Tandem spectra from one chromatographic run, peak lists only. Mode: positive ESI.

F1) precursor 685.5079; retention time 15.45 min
> 374.960:57
> 408.743:51
> 409.406:62
> 456.216:50
> 458.561:55
> 523.116:62
> 589.991:85
> 667.407:60
> 668.333:100
> 675.992:65

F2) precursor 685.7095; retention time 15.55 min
> 429.052:100
> 430.022:53
> 431.194:42
> 445.427:50
> 564.363:43
> 614.372:41
> 632.455:43
> 668.230:41
> 669.363:45
> 673.850:76

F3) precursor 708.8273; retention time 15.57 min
> 227.229:2
> 551.351:4
> 552.326:4
> 607.338:42
> 608.351:21
> 663.398:100
> 663.806:4
> 664.334:39

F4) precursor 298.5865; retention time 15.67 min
> 149.053:44
> 186.241:69
> 239.084:100
> 240.209:57
> 245.084:57
> 252.112:38
> 271.147:50
> 279.209:40
> 280.174:48
> 282.303:31

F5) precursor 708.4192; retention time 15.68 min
> 323.292:4
> 551.247:4
> 552.301:6
> 607.376:40
> 608.345:21
> 662.504:3
> 663.393:100
> 664.370:37
> 689.410:2
> 690.337:2

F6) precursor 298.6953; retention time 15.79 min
> 133.138:42
> 158.116:33
> 167.084:30
> 205.147:100
> 235.083:38
> 264.053:26
> 268.241:43
> 280.272:38
> 281.173:33
> 283.151:98

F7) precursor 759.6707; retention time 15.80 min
> 233.149:55
> 480.409:100
> 483.361:46
> 498.253:49
> 541.292:49
> 558.366:54
> 614.329:42
> 674.425:74
> 730.482:38
> 732.479:67

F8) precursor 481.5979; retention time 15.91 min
> 283.110:6
> 325.178:8
> 355.188:100
> 356.193:22
> 357.240:4
> 453.291:3
> 465.344:13

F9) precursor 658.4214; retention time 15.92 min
> 291.047:23
> 459.216:60
> 511.288:21
> 622.350:18
> 638.550:41
> 639.706:21
> 640.309:100
> 641.331:76
> 643.279:17
> 646.080:29

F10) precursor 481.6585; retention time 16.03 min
> 283.119:64
> 284.096:4
> 325.180:9
> 355.202:62
> 356.250:14
> 463.357:13
> 464.149:3
> 464.709:4
> 465.304:100
> 466.305:18

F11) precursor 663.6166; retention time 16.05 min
> 283.212:3
> 415.055:2
> 495.261:25
> 496.231:15
> 497.324:3
> 543.356:5
> 551.302:64
> 552.288:35
> 607.319:100
> 608.263:20

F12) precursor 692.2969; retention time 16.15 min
> 233.115:38
> 262.129:23
> 323.313:100
> 331.304:16
> 455.166:17
> 470.353:19
> 517.349:17
> 518.395:16
> 571.331:31
> 673.495:20

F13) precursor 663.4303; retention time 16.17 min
> 233.160:5
> 494.277:4
> 495.263:31
> 496.284:19
> 543.345:5
> 551.286:100
> 552.274:32
> 607.338:84
> 608.367:27
> 651.030:8

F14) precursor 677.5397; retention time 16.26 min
> 233.125:100
> 275.139:27
> 328.300:26
> 469.239:34
> 483.108:36
> 505.313:28
> 658.333:50
> 660.310:33
> 665.151:25
> 665.680:35

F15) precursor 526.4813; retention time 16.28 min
> 177.112:4
> 221.123:5
> 271.122:3
> 283.163:6
> 315.298:4
> 327.162:87
> 328.151:15
> 508.356:4
> 509.319:100
> 510.345:25

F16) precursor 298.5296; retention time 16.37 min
> 160.928:45
> 198.988:64
> 227.053:30
> 238.178:28
> 251.127:56
> 255.209:38
> 268.209:49
> 270.317:71
> 271.272:51
> 279.235:100

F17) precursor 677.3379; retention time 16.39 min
> 233.082:88
> 283.242:100
> 291.193:89
> 311.270:55
> 367.154:51
> 466.285:54
> 491.269:54
> 601.428:52
> 657.352:60
> 659.692:56

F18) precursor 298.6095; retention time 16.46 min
> 117.116:100
> 184.114:61
> 195.062:90
> 241.148:42
> 253.022:47
> 253.993:41
> 268.274:62
> 279.193:37
> 281.106:34
> 296.272:38

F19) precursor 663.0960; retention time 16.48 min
> 233.150:16
> 291.003:13
> 495.239:45
> 496.272:23
> 551.273:100
> 552.270:27
> 607.295:87
> 608.310:15
> 651.081:11
> 652.792:12

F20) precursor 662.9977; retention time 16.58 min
> 233.081:10
> 283.222:6
> 495.212:33
> 496.214:24
> 543.369:9
> 551.305:100
> 552.274:30
> 607.311:87
> 608.296:17
> 652.150:7

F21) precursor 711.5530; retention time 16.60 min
> 291.082:45
> 471.868:32
> 518.321:36
> 534.255:41
> 615.347:34
> 650.805:34
> 664.385:100
> 674.394:61
> 699.994:43
> 700.197:33

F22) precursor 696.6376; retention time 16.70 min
> 233.149:100
> 291.116:79
> 407.154:72
> 409.177:49
> 440.265:61
> 603.278:43
> 607.387:54
> 636.339:51
> 656.404:43
> 679.349:59

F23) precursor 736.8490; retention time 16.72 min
> 259.267:12
> 276.304:18
> 280.274:14
> 510.521:12
> 538.481:100
> 539.482:30
> 556.477:68
> 557.461:19
> 558.482:24
> 574.459:29

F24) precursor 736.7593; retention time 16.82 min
> 276.335:22
> 456.379:65
> 474.388:18
> 480.330:24
> 538.511:100
> 539.484:33
> 556.482:68
> 557.465:17
> 558.546:22
> 574.468:30

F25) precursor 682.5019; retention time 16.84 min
> 232.992:100
> 291.005:94
> 389.255:60
> 425.293:77
> 483.286:89
> 505.222:56
> 519.243:59
> 593.770:67
> 657.216:67
> 674.411:59

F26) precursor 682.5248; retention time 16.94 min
> 233.094:100
> 291.171:48
> 386.661:38
> 389.212:39
> 415.695:42
> 427.150:38
> 465.131:50
> 483.250:36
> 674.453:37
> 679.443:43

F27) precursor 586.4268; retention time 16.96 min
> 474.301:62
> 475.295:30
> 476.340:6
> 530.318:100
> 531.315:24
> 532.320:3

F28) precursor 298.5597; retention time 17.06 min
> 116.022:83
> 123.084:45
> 149.055:55
> 175.084:39
> 183.116:74
> 205.053:42
> 240.240:34
> 255.147:90
> 279.239:100
> 281.224:70

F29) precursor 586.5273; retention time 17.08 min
> 281.245:6
> 283.268:8
> 371.199:9
> 372.135:7
> 473.228:6
> 474.329:73
> 475.289:35
> 476.355:7
> 530.305:100
> 531.297:25

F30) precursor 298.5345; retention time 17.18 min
> 163.991:36
> 192.116:54
> 210.807:31
> 214.146:30
> 238.178:59
> 253.080:100
> 258.116:69
> 261.148:43
> 279.182:59
> 281.156:80

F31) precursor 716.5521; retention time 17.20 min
> 233.182:100
> 291.044:49
> 353.194:56
> 376.238:46
> 406.958:70
> 522.273:49
> 606.960:50
> 643.535:64
> 665.404:50
> 703.763:62

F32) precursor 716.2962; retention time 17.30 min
> 232.801:99
> 290.933:93
> 292.154:65
> 416.249:66
> 451.144:67
> 498.263:93
> 556.299:60
> 568.185:58
> 587.116:58
> 674.441:100

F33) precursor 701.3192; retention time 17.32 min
> 233.104:100
> 291.187:62
> 348.966:31
> 367.222:42
> 407.140:41
> 500.358:32
> 541.241:35
> 543.309:35
> 598.710:37
> 683.566:34

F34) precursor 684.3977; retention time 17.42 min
> 268.955:5
> 284.957:4
> 324.905:4
> 355.044:18
> 356.056:4
> 358.901:4
> 374.831:4
> 429.035:100
> 430.050:29
> 431.044:7

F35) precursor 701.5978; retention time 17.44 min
> 233.173:100
> 262.135:25
> 291.106:40
> 355.107:24
> 425.264:36
> 437.153:26
> 483.176:26
> 616.345:28
> 617.326:32
> 682.569:29

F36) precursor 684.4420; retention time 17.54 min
> 268.943:7
> 284.963:4
> 324.963:6
> 355.040:17
> 356.020:6
> 358.944:5
> 359.924:3
> 429.048:100
> 430.038:24
> 431.083:7

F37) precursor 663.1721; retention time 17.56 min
> 336.208:4
> 495.279:37
> 496.300:14
> 543.487:6
> 549.356:5
> 551.292:98
> 552.283:42
> 573.743:5
> 607.319:100
> 608.306:31

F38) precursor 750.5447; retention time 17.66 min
> 233.094:17
> 407.220:12
> 526.714:11
> 540.373:16
> 546.571:11
> 646.393:12
> 699.409:12
> 704.430:13
> 709.336:100
> 710.260:16

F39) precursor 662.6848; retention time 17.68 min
> 233.050:7
> 495.243:47
> 496.259:21
> 551.280:100
> 552.283:23
> 607.303:77
> 608.338:12
> 644.365:6
> 651.985:5
> 653.059:5

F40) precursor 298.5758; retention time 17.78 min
> 102.085:20
> 147.117:21
> 176.022:21
> 253.181:24
> 263.128:49
> 269.303:33
> 279.098:33
> 279.339:28
> 280.198:100
> 292.150:26

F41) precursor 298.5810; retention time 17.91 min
> 241.272:34
> 249.022:49
> 250.794:37
> 252.787:80
> 254.938:52
> 273.740:62
> 276.803:40
> 279.201:100
> 280.321:34
> 281.040:64

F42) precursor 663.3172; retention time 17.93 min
> 336.156:7
> 495.255:41
> 496.208:13
> 543.338:16
> 549.331:9
> 551.290:99
> 552.283:23
> 607.330:100
> 608.315:23
> 647.417:7

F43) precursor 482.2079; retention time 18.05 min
> 177.140:7
> 283.130:46
> 284.149:13
> 421.214:9
> 463.119:11
> 463.470:15
> 464.126:7
> 464.404:7
> 465.306:100
> 466.343:26

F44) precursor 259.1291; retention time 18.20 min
> 173.960:100
> 212.972:19
> 233.752:20
> 235.825:81
> 236.834:22
> 238.974:57
> 240.020:42
> 240.285:30
> 240.944:22
> 241.802:41

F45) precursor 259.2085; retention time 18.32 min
> 172.053:12
> 173.965:100
> 212.999:27
> 230.251:12
> 235.822:97
> 236.924:16
> 239.752:12
> 240.111:51
> 241.113:21
> 241.828:48

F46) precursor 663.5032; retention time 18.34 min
> 495.324:24
> 496.254:23
> 543.380:98
> 544.372:33
> 551.277:97
> 552.260:33
> 607.287:100
> 608.303:22
> 616.424:8
> 647.353:11

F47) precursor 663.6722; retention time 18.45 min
> 495.203:21
> 496.289:17
> 543.329:60
> 544.370:22
> 551.294:96
> 552.239:31
> 552.448:8
> 607.306:100
> 608.308:27
> 616.564:9

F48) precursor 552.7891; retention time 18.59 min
> 361.848:100
> 362.846:15
> 491.081:16
> 491.377:14
> 491.707:12
> 492.469:18
> 493.053:16
> 522.775:12
> 523.472:16
> 523.863:10

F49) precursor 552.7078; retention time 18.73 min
> 361.890:100
> 362.876:15
> 473.207:12
> 491.323:12
> 492.039:15
> 492.878:27
> 493.367:12
> 493.730:14
> 494.231:16
> 523.411:24

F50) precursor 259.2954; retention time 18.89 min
> 139.959:13
> 173.143:22
> 174.004:100
> 186.968:17
> 230.820:24
> 235.826:99
> 238.990:17
> 239.962:35
> 241.839:35
> 255.022:15

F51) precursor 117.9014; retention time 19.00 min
> 107.902:100

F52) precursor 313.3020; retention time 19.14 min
> 103.135:44
> 109.111:28
> 111.022:37
> 139.116:18
> 257.247:100
> 267.084:20
> 289.866:26
> 295.337:20
> 296.199:45
> 297.165:20

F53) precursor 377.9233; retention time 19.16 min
> 159.141:100
> 171.158:51
> 197.084:31
> 199.114:30
> 211.205:43
> 251.076:88
> 253.120:34
> 255.185:42
> 295.191:41
> 309.213:62

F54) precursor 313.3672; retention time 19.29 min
> 109.083:25
> 123.133:100
> 165.139:50
> 173.122:20
> 221.167:18
> 256.960:29
> 257.278:19
> 295.241:19
> 296.214:64
> 296.870:20

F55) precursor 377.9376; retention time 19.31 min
> 145.137:35
> 157.088:48
> 159.070:30
> 197.126:51
> 199.128:40
> 251.203:75
> 253.090:100
> 295.171:84
> 309.175:68
> 332.278:33

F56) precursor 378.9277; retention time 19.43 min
> 145.124:30
> 157.109:45
> 159.082:53
> 171.078:100
> 199.078:31
> 251.068:31
> 253.100:81
> 293.127:51
> 307.248:30
> 309.202:90

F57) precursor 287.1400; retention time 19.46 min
> 161.077:18
> 175.100:75
> 203.130:19
> 213.158:22
> 243.224:18
> 263.752:27
> 268.145:34
> 269.235:100
> 270.237:36
> 283.144:21

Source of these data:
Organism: Fungi
Instrument: amaZon X
Preparation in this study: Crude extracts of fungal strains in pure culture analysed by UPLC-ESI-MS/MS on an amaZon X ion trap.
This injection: setting: root endosphere isolate; method: UPLC-ESI-MS/MS, amaZon X; material: crude extract of pure fungal culture
Title: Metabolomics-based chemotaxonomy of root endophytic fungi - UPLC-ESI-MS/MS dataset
